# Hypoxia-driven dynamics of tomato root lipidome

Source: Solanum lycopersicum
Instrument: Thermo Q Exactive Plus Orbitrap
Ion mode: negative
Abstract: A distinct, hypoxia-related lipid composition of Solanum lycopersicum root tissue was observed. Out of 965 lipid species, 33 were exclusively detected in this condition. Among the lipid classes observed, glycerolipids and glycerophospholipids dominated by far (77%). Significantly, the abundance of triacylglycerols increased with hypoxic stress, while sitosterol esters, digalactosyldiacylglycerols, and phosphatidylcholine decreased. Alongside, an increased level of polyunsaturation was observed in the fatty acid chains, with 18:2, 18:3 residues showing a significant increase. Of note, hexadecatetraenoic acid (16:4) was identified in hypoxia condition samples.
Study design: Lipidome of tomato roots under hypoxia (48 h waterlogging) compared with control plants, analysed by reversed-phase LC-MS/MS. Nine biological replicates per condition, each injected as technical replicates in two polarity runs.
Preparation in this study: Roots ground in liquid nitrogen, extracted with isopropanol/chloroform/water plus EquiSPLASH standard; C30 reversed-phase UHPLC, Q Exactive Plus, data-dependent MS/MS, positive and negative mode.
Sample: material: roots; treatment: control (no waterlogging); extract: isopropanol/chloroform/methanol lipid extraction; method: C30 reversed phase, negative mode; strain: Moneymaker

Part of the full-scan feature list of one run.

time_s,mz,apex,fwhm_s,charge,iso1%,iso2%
1379,100.9245,5.2e5,29,-,-,-
1379,728.6416,3.6e5,10,1,43,-
1379,842.6184,2.1e5,10,1,64,26
1379,881.6519,1.4e5,10,1,62,25
1379,116.9685,8.0e4,66,-,-,-
1381,220.8771,2.7e5,433,-,-,-
1381,115.9600,1.3e5,26,-,-,-
1381,100.9447,6.3e4,40,-,-,-
1382,130.9278,3.4e5,37,-,-,-
1382,158.9681,1.4e5,46,-,-,-
1382,209.8494,6.4e4,18,-,-,-
1384,160.8916,1.5e5,56,-,-,-
1384,128.9273,1.5e5,102,-,-,-
1384,827.5713,1.0e5,8,1,76,-
1385,781.5817,1.6e5,11,1,53,-
1387,112.9803,2.4e5,55,-,-,-
1387,248.9604,1.4e5,40,-,-,-
1387,800.6183,1.3e5,8,1,56,-
1387,115.9151,1.2e5,26,-,-,-
1389,551.1989,1.7e5,82,1,39,-
1389,808.6292,9.0e4,10,-,-,-
1389,854.6185,8.9e4,8,1,46,-
1389,740.6414,7.7e4,11,-,-,-
1392,146.9222,3.7e5,67,-,-,-
1392,708.6151,1.3e5,10,1,49,-
1392,112.9977,7.5e4,26,-,-,-
1393,299.9192,6.7e4,74,-,-,-
1395,290.8658,9.0e4,32,-,-,-
1397,186.8873,1.1e5,29,-,-,-
1397,161.8930,1.1e5,158,-,-,-
1397,180.8832,7.0e4,35,-,-,-
1398,112.9804,2.1e5,26,-,-,-
1400,112.9449,2.3e5,21,-,-,-
1400,190.8876,2.1e5,409,-,-,-
1400,224.8799,2.0e5,80,-,-,-
1400,115.8790,1.4e5,19,-,-,-
1400,158.9098,1.2e5,19,-,-,-
1400,164.8945,9.9e4,45,-,-,-
1400,116.9316,9.3e4,26,-,-,-
1400,144.9165,5.5e4,30,-,-,-
1401,216.8792,2.4e5,466,-,-,-
1401,228.9055,2.3e5,320,-,-,-
1401,134.9206,1.9e5,14,-,-,-
1401,158.8921,7.9e4,11,-,-,-
1401,210.8482,5.8e4,19,-,-,-
1403,187.8881,1.3e5,80,-,-,-
1403,284.8672,6.7e4,29,-,-,-
1405,219.8782,2.8e5,82,-,-,-
1405,117.9237,1.8e5,66,-,-,-
1405,158.9684,1.5e5,38,-,-,-
1405,895.6672,7.6e4,8,-,-,-
1405,288.8651,7.4e4,21,-,-,-
1406,138.0185,3.2e5,570,-,-,-
1406,112.9809,2.1e5,11,-,-,-
1406,158.9690,1.3e5,13,-,-,-
1406,116.9238,1.0e5,14,-,-,-
1406,694.6359,7.8e4,10,-,-,-
1406,112.9976,6.0e4,10,-,-,-
1408,117.9178,6.0e5,18,-,-,-
1408,142.9279,5.6e5,27,-,-,-
1408,100.9246,4.7e5,10,1,10,-
1408,113.0238,2.2e5,10,-,-,-
1408,112.9455,2.1e5,26,-,-,-
1408,115.9604,1.3e5,18,-,-,-
1408,159.0405,1.1e5,11,-,-,-
1408,116.9688,8.6e4,18,-,-,-
1408,159.9818,6.9e4,30,-,-,-
1408,144.9283,6.8e4,16,-,-,-
1408,144.9796,6.4e4,11,-,-,-
1408,251.8853,6.2e4,21,-,-,-
1409,113.0228,2.5e5,16,-,-,-
1409,384.2629,1.5e5,93,1,14,-
1409,115.9152,1.5e5,21,-,-,-
1409,115.8795,1.1e5,13,-,-,-
1409,158.9104,1.0e5,10,-,-,-
1409,158.8922,9.2e4,8,-,-,-
1409,116.8868,7.0e4,10,-,-,-
1409,668.6206,6.5e4,10,-,-,-
1411,724.6469,3.1e5,8,1,44,-
1411,583.4668,2.1e5,13,1,37,-
1411,838.6276,1.6e5,8,1,56,-
1411,792.6333,9.6e4,6,-,-,-
1411,294.9504,7.2e4,42,-,-,-
1418,952.7379,8.2e4,9,1,63,29
1420,146.9223,4.0e5,37,-,-,-
1420,112.9976,7.0e4,8,-,-,-
1421,883.6673,2.0e5,13,1,65,27
1421,898.6993,7.6e4,8,1,72,28
1422,145.0496,3.5e5,519,-,-,-
1422,127.0388,7.8e4,24,-,-,-
1423,831.6363,5.3e5,9,1,54,14
1423,975.5637,7.8e4,8,1,61,-
1424,633.5619,4.3e5,8,1,40,16
1424,159.0384,7.1e4,8,-,-,-
1424,115.9591,5.7e4,8,-,-,-
1427,644.1809,1.5e5,34,1,34,-
1427,112.9976,7.1e4,8,-,-,-
1427,190.9278,6.4e4,244,-,-,-
1429,712.6465,5.5e5,8,1,53,-
1429,112.9896,9.0e4,28,-,-,-
